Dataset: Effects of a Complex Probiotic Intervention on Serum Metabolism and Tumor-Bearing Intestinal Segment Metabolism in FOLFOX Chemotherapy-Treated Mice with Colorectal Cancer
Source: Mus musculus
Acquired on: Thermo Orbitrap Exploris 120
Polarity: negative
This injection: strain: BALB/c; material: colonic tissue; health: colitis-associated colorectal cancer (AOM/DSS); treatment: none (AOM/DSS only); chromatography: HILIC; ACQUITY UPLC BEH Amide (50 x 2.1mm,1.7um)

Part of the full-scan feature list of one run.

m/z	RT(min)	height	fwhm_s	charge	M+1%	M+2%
488.490	1.16	1.3e5	5	-	-	-
1031.681	1.16	1.3e5	9	-	-	-
837.751	1.16	1.2e5	7	-	-	-
941.012	1.16	1.2e5	5	2	85	-
946.254	1.16	1.2e5	9	2	102	-
764.670	1.16	1.2e5	9	-	-	-
1012.011	1.16	1.2e5	3	-	-	-
250.976	1.16	1.2e5	5	-	-	-
106.922	1.16	1.1e5	9	-	-	-
1056.008	1.16	1.1e5	9	-	-	-
976.682	1.16	1.1e5	7	-	-	-
819.669	1.16	1.1e5	7	-	-	-
607.657	1.16	1.0e5	4	-	-	-
606.326	1.16	9.9e4	7	-	-	-
1050.349	1.16	9.8e4	9	-	-	-
99.962	1.16	9.4e4	6	-	-	-
1023.023	1.16	8.8e4	6	-	-	-
1016.677	1.17	2.5e5	9	-	-	-
1032.347	1.17	2.0e5	8	-	-	-
835.507	1.17	1.8e5	9	-	-	-
1104.016	1.17	1.7e5	7	-	-	-
730.666	1.17	1.5e5	7	-	-	-
731.331	1.17	1.1e5	9	-	-	-
1036.341	1.17	1.1e5	8	-	-	-
643.658	1.17	8.1e4	4	-	-	-
408.986	1.17	8.1e4	6	-	-	-
123.949	1.18	2.5e5	9	-	-	-
1106.516	1.18	1.4e5	4	-	-	-
74.940	1.18	9.8e4	9	-	-	-
127.943	1.18	9.6e4	3	-	-	-
891.505	1.18	9.0e4	5	-	-	-
125.946	1.19	2.5e5	9	-	-	-
870.677	1.19	1.0e5	8	-	-	-
1053.675	1.19	8.5e4	9	-	-	-
840.496	1.19	8.2e4	5	-	-	-
930.259	1.20	1.2e5	7	-	-	-
1079.014	1.22	1.5e5	9	2	94	-
1077.517	1.22	1.4e5	7	2	91	-
943.760	1.22	1.1e5	7	-	-	-
1064.763	1.22	9.1e4	5	2	159	-
1012.686	1.22	8.5e4	4	-	-	-
281.053	1.23	7.3e5	4	-	-	-
283.050	1.23	2.5e5	4	-	-	-
1017.342	1.23	1.8e5	9	-	-	-
918.506	1.23	1.1e5	7	2	111	-
315.208	1.23	1.0e5	12	-	-	-
1050.515	1.23	1.0e5	8	-	-	-
904.257	1.23	8.6e4	5	-	-	-
136.028	1.24	7.6e5	6	-	-	-
943.509	1.24	3.4e5	8	-	-	-
172.004	1.24	1.6e5	6	-	-	-
931.259	1.24	1.5e5	7	2	91	-
215.032	1.24	1.5e5	17	-	-	-
1104.517	1.24	1.5e5	7	1	68	-
980.343	1.24	1.5e5	9	-	-	-
1010.263	1.24	1.5e5	6	-	-	-
945.257	1.24	1.3e5	9	2	79	-
317.224	1.24	1.3e5	14	-	-	-
1015.012	1.24	1.2e5	3	-	-	-
730.998	1.24	1.1e5	9	-	-	-
1184.522	1.24	9.5e4	3	-	-	-
1080.510	1.24	8.9e4	7	2	94	-
1020.008	1.24	8.8e4	5	-	-	-
92.025	1.25	2.6e5	7	-	-	-
838.502	1.25	2.6e5	9	-	-	-
946.505	1.25	2.4e5	8	1	61	-
1080.012	1.25	1.6e5	5	1	51	-
497.657	1.25	1.6e5	10	-	-	-
206.042	1.25	1.2e5	7	-	-	-
1011.760	1.25	1.2e5	7	-	-	-
890.506	1.25	1.0e5	7	-	-	-
339.209	1.26	1.7e5	12	-	-	-
917.008	1.26	1.0e5	7	-	-	-
196.028	1.28	1.2e6	2	1	8	32
129.996	1.28	9.8e5	2	-	-	-
155.910	1.28	5.7e5	7	-	-	-
130.889	1.28	3.7e5	11	-	-	-
375.183	1.28	2.0e5	3	-	-	-
405.203	1.29	1.1e6	4	1	20	27
300.073	1.29	9.6e5	8	-	-	-
597.302	1.29	8.9e5	4	1	28	-
75.008	1.29	8.3e5	9	-	-	-
96.922	1.29	7.9e5	5	-	-	-
191.019	1.29	6.5e5	7	-	-	-
165.837	1.29	6.4e5	7	-	-	-
163.840	1.29	6.3e5	6	-	-	-
259.022	1.29	6.0e5	8	-	-	-
140.986	1.29	6.0e5	7	-	-	-
569.271	1.29	5.8e5	5	1	25	-
135.894	1.29	5.6e5	13	-	-	-
112.895	1.29	5.5e5	4	-	-	-
255.046	1.29	5.2e5	3	-	-	-
565.282	1.29	5.2e5	3	-	-	-
225.007	1.29	4.8e5	3	-	-	-
250.948	1.29	4.8e5	6	-	-	-
138.970	1.29	4.7e5	7	-	-	-
157.908	1.29	4.6e5	5	-	-	-
290.918	1.29	4.6e5	4	-	-	-
152.883	1.29	4.5e5	6	-	-	-
816.529	1.29	4.2e5	6	1	61	66
792.528	1.29	4.1e5	6	1	50	-
844.559	1.29	4.1e5	9	1	62	45
208.028	1.29	4.0e5	13	-	-	-
567.298	1.29	4.0e5	4	1	22	-
190.035	1.29	3.9e5	31	-	-	-
794.542	1.29	3.9e5	5	1	50	43
257.067	1.29	3.8e5	9	-	-	-
146.866	1.29	3.6e5	4	-	-	-
320.869	1.29	3.6e5	3	-	-	-
128.892	1.29	3.4e5	8	-	-	-
168.857	1.29	3.4e5	5	-	-	-
144.869	1.29	3.2e5	5	-	-	-
373.052	1.29	3.0e5	5	-	-	-
132.900	1.29	3.0e5	12	-	-	-
313.131	1.29	2.9e5	2	-	-	-
164.839	1.29	2.8e5	5	-	-	-
223.996	1.29	2.8e5	5	-	-	-
147.029	1.29	2.6e5	41	-	-	-
340.079	1.29	2.6e5	4	-	-	-
748.526	1.29	2.5e5	13	-	-	-
131.071	1.29	2.4e5	3	-	-	-
159.041	1.29	2.4e5	9	-	-	-
196.010	1.29	2.4e5	10	-	-	-
236.092	1.29	2.4e5	3	-	-	-
267.072	1.29	2.3e5	3	-	-	-
454.279	1.29	2.3e5	3	-	-	-
420.195	1.29	2.3e5	7	-	-	-
722.511	1.29	2.3e5	15	1	39	-
766.541	1.29	2.2e5	9	-	-	-
162.842	1.29	2.2e5	7	-	-	-
184.831	1.29	2.2e5	5	-	-	-
230.024	1.29	2.1e5	21	-	-	-
303.012	1.29	2.0e5	4	-	-	-
367.212	1.29	1.9e5	3	-	-	-
282.085	1.29	1.8e5	3	-	-	-
167.834	1.29	1.6e5	7	-	-	-
261.018	1.29	1.6e5	9	-	-	-
132.886	1.29	1.6e5	9	-	-	-
166.835	1.29	1.6e5	5	-	-	-
214.144	1.29	1.4e5	5	-	-	-
145.014	1.29	1.4e5	33	-	-	-
211.108	1.29	1.4e5	11	-	-	-
840.530	1.29	1.4e5	3	-	-	-
160.841	1.29	1.3e5	3	-	-	-
480.279	1.29	1.2e5	21	-	-	-
498.290	1.29	1.1e5	23	-	-	-
180.077	1.29	1.1e5	11	-	-	-
443.255	1.29	1.1e5	3	-	-	-
328.167	1.29	1.1e5	5	-	-	-
474.261	1.29	1.0e5	7	-	-	-
383.206	1.29	1.0e5	3	-	-	-
96.960	1.29	1.0e5	9	-	-	-
266.043	1.29	1.0e5	3	-	-	-
751.545	1.29	9.0e4	7	-	-	-
205.028	1.29	8.6e4	12	-	-	-
389.208	1.30	9.4e5	6	1	24	36
304.895	1.30	8.7e5	3	-	-	-
189.003	1.30	8.4e5	7	-	-	-
302.898	1.30	7.6e5	3	-	-	-
135.970	1.30	7.4e5	23	-	-	-
266.921	1.30	5.4e5	4	-	-	-
150.886	1.30	5.1e5	6	-	-	-
183.015	1.30	4.9e5	11	-	-	-
432.222	1.30	4.9e5	7	1	20	-
367.044	1.30	4.9e5	3	-	-	-
224.067	1.30	4.1e5	31	-	-	-
161.009	1.30	3.5e5	6	-	-	-
268.918	1.30	3.4e5	5	-	-	-
166.860	1.30	3.3e5	6	-	-	-
295.111	1.30	2.8e5	4	-	-	-
228.027	1.30	2.8e5	21	-	-	-
96.969	1.30	2.3e5	11	-	-	-
261.054	1.30	2.2e5	5	-	-	-
211.000	1.30	2.2e5	22	-	-	-
820.557	1.30	2.1e5	11	-	-	-
581.307	1.30	2.0e5	7	1	61	-
160.935	1.30	2.0e5	27	-	-	-
82.954	1.30	2.0e5	37	-	-	-
198.017	1.30	1.9e5	14	-	-	-
843.548	1.30	1.8e5	14	-	-	-
85.029	1.30	1.6e5	40	-	-	-
746.510	1.30	1.6e5	17	1	64	-
413.055	1.30	1.6e5	5	-	-	-
130.957	1.30	1.6e5	11	-	-	-
556.301	1.30	1.5e5	5	-	-	-
153.981	1.30	1.4e5	21	-	-	-
199.001	1.30	1.4e5	10	-	-	-
768.529	1.30	1.3e5	6	-	-	-
762.504	1.30	1.2e5	19	-	-	-
315.002	1.30	1.2e5	7	-	-	-
218.081	1.30	1.2e5	4	-	-	-
315.940	1.30	1.1e5	5	-	-	-
272.033	1.30	1.1e5	7	-	-	-
494.287	1.30	1.1e5	25	-	-	-
205.035	1.30	9.4e4	17	-	-	-
297.073	1.30	9.4e4	7	-	-	-
286.041	1.30	8.8e4	9	-	-	-
155.865	1.30	8.2e4	21	-	-	-
135.920	1.32	1.2e6	17	-	-	-
121.944	1.32	1.1e6	19	-	-	-
154.036	1.32	7.6e5	31	-	-	-
137.917	1.32	4.9e5	14	-	-	-
173.885	1.32	2.7e5	9	-	-	-
177.905	1.32	2.6e5	11	-	-	-
313.943	1.32	2.0e5	6	-	-	-
329.917	1.32	1.9e5	4	-	-	-
161.913	1.32	1.8e5	25	-	-	-
821.563	1.32	1.8e5	17	1	67	-
195.876	1.32	1.6e5	12	-	-	-
98.019	1.32	1.4e5	11	-	-	-
266.088	1.32	1.1e5	10	-	-	-
234.955	1.32	8.9e4	3	-	-	-
764.520	1.32	8.7e4	4	-	-	-
253.030	1.33	1.1e6	25	1	9	-
79.957	1.33	6.0e5	62	-	-	-
155.020	1.33	4.8e5	39	-	-	-
552.271	1.33	3.5e5	7	-	-	-
193.879	1.33	2.4e5	9	-	-	-
248.034	1.33	2.3e5	9	-	-	-
553.279	1.33	2.2e5	5	-	-	-
118.969	1.33	2.2e5	25	-	-	-
207.953	1.33	2.2e5	15	-	-	-
179.902	1.33	2.0e5	11	-	-	-
137.891	1.33	1.9e5	11	-	-	-
374.217	1.33	1.7e5	4	-	-	-
156.066	1.33	1.2e5	29	-	-	-
179.988	1.33	1.1e5	29	-	-	-
251.015	1.33	1.1e5	18	-	-	-
740.521	1.33	1.0e5	15	-	-	-
343.740	1.33	9.8e4	9	-	-	-
180.934	1.33	9.3e4	7	-	-	-
738.506	1.33	8.9e4	13	-	-	-
211.850	1.33	8.9e4	3	-	-	-
220.008	1.33	8.6e4	15	-	-	-
284.774	1.33	8.2e4	8	-	-	-
202.108	1.34	6.8e5	4	-	-	-
528.271	1.34	6.3e5	7	1	29	-
116.972	1.34	5.7e5	27	-	-	-
416.227	1.34	4.6e5	6	-	-	-
326.109	1.34	4.1e5	8	-	-	-
171.888	1.34	3.7e5	10	-	-	-
192.989	1.34	2.5e5	10	-	-	-
268.030	1.34	1.7e5	25	-	-	-
209.853	1.34	1.2e5	12	-	-	-
377.256	1.34	1.1e5	5	-	-	-
194.955	1.34	8.3e4	9	-	-	-
194.986	1.34	8.1e4	8	-	-	-
353.232	1.35	7.5e5	7	1	20	-
156.004	1.35	3.8e5	41	-	-	-
160.040	1.35	1.9e5	3	-	-	-
103.039	1.35	1.8e5	3	-	-	-
303.082	1.35	1.1e5	14	-	-	-
152.936	1.35	8.9e4	15	-	-	-
400.072	1.35	8.8e4	19	-	-	-
160.025	1.35	8.4e4	8	-	-	-
572.241	1.36	8.7e5	5	1	28	39
588.215	1.36	6.0e5	5	1	30	46
100.004	1.36	5.7e5	47	-	-	-
137.035	1.36	5.6e5	5	-	-	-
599.260	1.36	5.2e5	5	1	27	-
615.234	1.36	4.4e5	4	1	29	-
517.283	1.36	2.1e5	4	-	-	-
229.047	1.36	2.0e5	4	-	-	-
204.924	1.36	1.7e5	17	-	-	-
418.225	1.36	1.2e5	4	-	-	-
222.963	1.36	1.1e5	16	-	-	-
278.988	1.36	9.9e4	6	-	-	-
226.144	1.36	9.8e4	4	-	-	-
321.980	1.36	9.1e4	7	-	-	-
629.223	1.36	8.9e4	3	-	-	-
206.081	1.37	1.6e5	3	-	-	-
199.037	1.37	1.6e5	9	-	-	-
596.286	1.37	1.1e5	3	-	-	-
329.764	1.37	9.4e4	8	-	-	-
132.074	1.37	9.0e4	6	-	-	-
311.167	1.38	2.4e5	37	-	-	-
166.013	1.38	2.3e5	5	-	-	-
132.946	1.38	1.9e5	25	-	-	-
306.007	1.38	1.8e5	12	-	-	-
103.030	1.38	1.6e5	17	-	-	-
555.292	1.38	1.4e5	9	-	-	-
297.152	1.38	1.3e5	29	-	-	-
311.793	1.38	1.1e5	14	-	-	-
328.096	1.38	1.0e5	3	-	-	-
871.580	1.38	9.5e4	15	-	-	-
256.044	1.38	8.2e4	10	-	-	-
137.024	1.39	7.1e5	5	-	-	-
391.284	1.39	2.7e5	16	1	32	-
193.001	1.39	2.1e5	9	-	-	-
189.112	1.39	2.0e5	5	-	-	-
506.287	1.39	1.3e5	5	-	-	-
130.998	1.39	1.2e5	9	-	-	-
339.056	1.39	1.1e5	3	-	-	-
148.970	1.39	9.8e4	21	-	-	-
130.014	1.40	1.0e6	11	-	-	-
98.020	1.40	3.3e5	9	-	-	-
198.907	1.40	3.1e5	17	-	-	-
220.898	1.40	1.4e5	15	-	-	-
327.767	1.40	1.4e5	11	-	-	-
338.811	1.40	1.2e5	13	-	-	-
85.004	1.40	1.1e5	36	-	-	-
164.937	1.40	1.1e5	24	-	-	-
325.769	1.40	9.8e4	13	-	-	-
126.905	1.40	9.0e4	16	-	-	-
309.795	1.40	8.8e4	7	-	-	-
112.985	1.42	9.0e5	56	-	-	-
98.020	1.42	3.4e5	22	-	-	-
354.785	1.42	1.5e5	16	-	-	-
342.093	1.42	1.3e5	13	-	-	-
200.904	1.42	1.2e5	15	-	-	-
256.019	1.42	1.1e5	12	-	-	-
201.905	1.42	1.1e5	21	-	-	-
395.781	1.42	8.3e4	5	-	-	-
251.078	1.43	7.5e5	5	-	-	-
471.240	1.43	2.8e5	9	1	32	-
294.008	1.43	2.8e5	5	-	-	-
157.980	1.43	1.4e5	14	-	-	-
290.051	1.43	1.3e5	20	-	-	-
305.047	1.43	1.3e5	9	-	-	-
217.033	1.43	1.2e5	13	-	-	-
336.814	1.43	9.5e4	11	-	-	-
393.194	1.43	9.4e4	3	-	-	-
309.982	1.43	9.3e4	3	-	-	-
326.186	1.43	9.0e4	28	-	-	-
103.039	1.44	7.8e5	8	-	-	-
240.035	1.44	3.7e5	30	-	-	-
171.957	1.44	1.7e5	15	-	-	-
276.071	1.44	1.4e5	19	-	-	-
352.788	1.44	1.2e5	21	-	-	-
146.024	1.44	8.4e4	21	-	-	-
238.009	1.44	8.1e4	15	-	-	-
253.092	1.45	3.5e5	5	-	-	-
220.064	1.45	3.4e5	4	-	-	-
117.928	1.45	2.6e5	29	-	-	-
99.021	1.45	1.9e5	22	-	-	-
197.042	1.45	1.1e5	25	-	-	-
883.531	1.45	8.4e4	4	-	-	-
218.966	1.45	8.3e4	12	-	-	-
405.263	1.46	4.0e5	7	1	30	-
592.362	1.46	4.0e5	7	2	63	-
441.240	1.46	2.4e5	6	-	-	-
261.133	1.46	2.1e5	5	-	-	-
188.035	1.46	1.0e5	5	-	-	-
289.067	1.46	1.0e5	19	-	-	-
468.259	1.46	9.7e4	5	-	-	-
139.026	1.46	8.1e4	11	-	-	-
259.042	1.47	9.2e5	3	-	-	-
193.013	1.47	5.8e5	4	-	-	-
278.050	1.47	2.0e5	5	-	-	-
301.129	1.47	1.6e5	7	-	-	-
140.010	1.47	1.4e5	5	-	-	-
357.997	1.47	1.2e5	4	-	-	-
279.147	1.47	1.1e5	7	-	-	-
385.016	1.47	9.7e4	4	-	-	-
868.606	1.47	8.5e4	17	-	-	-
164.021	1.48	9.9e5	4	-	-	-
367.944	1.48	4.7e5	5	-	-	-
220.031	1.48	3.9e5	4	-	-	-
97.004	1.48	3.7e5	6	-	-	-
345.963	1.48	3.2e5	5	-	-	-
114.030	1.48	3.1e5	4	-	-	-
351.970	1.48	2.9e5	5	-	-	-
214.995	1.48	2.9e5	5	-	-	-
301.042	1.48	2.7e5	6	-	-	-
329.989	1.48	2.4e5	5	-	-	-
239.039	1.48	2.2e5	5	-	-	-
242.013	1.48	2.1e5	5	-	-	-
383.919	1.48	1.8e5	4	-	-	-
195.010	1.48	1.7e5	4	-	-	-
237.054	1.48	1.7e5	4	-	-	-
158.033	1.48	1.5e5	4	-	-	-
324.952	1.48	1.5e5	4	-	-	-
468.896	1.48	1.4e5	5	-	-	-
230.968	1.48	1.3e5	5	-	-	-
302.034	1.48	1.2e5	4	-	-	-
288.928	1.48	1.1e5	4	-	-	-
215.991	1.48	1.0e5	17	-	-	-
256.068	1.48	9.1e4	3	-	-	-
294.023	1.48	8.3e4	3	-	-	-
102.031	1.49	7.7e5	21	-	-	-
192.066	1.49	5.9e5	4	1	13	-
165.019	1.49	4.8e5	9	-	-	-
129.055	1.49	4.6e5	25	-	-	-
593.368	1.49	2.9e5	10	2	56	-
340.926	1.49	2.4e5	5	-	-	-
121.029	1.49	2.3e5	51	-	-	-
452.922	1.49	1.5e5	5	-	-	-
245.984	1.49	1.4e5	17	-	-	-
840.575	1.49	1.1e5	19	-	-	-
162.990	1.49	8.9e4	9	-	-	-
425.903	1.49	8.8e4	3	-	-	-
397.258	1.49	8.6e4	4	-	-	-
155.983	1.50	4.2e5	15	-	-	-
164.056	1.50	1.7e5	27	-	-	-
231.969	1.50	9.4e4	13	-	-	-
572.315	1.50	8.5e4	5	-	-	-
176.967	1.50	8.3e4	12	-	-	-
98.027	1.51	6.4e5	5	-	-	-
322.116	1.51	5.4e5	7	2	38	-
183.001	1.51	3.0e5	17	-	-	-
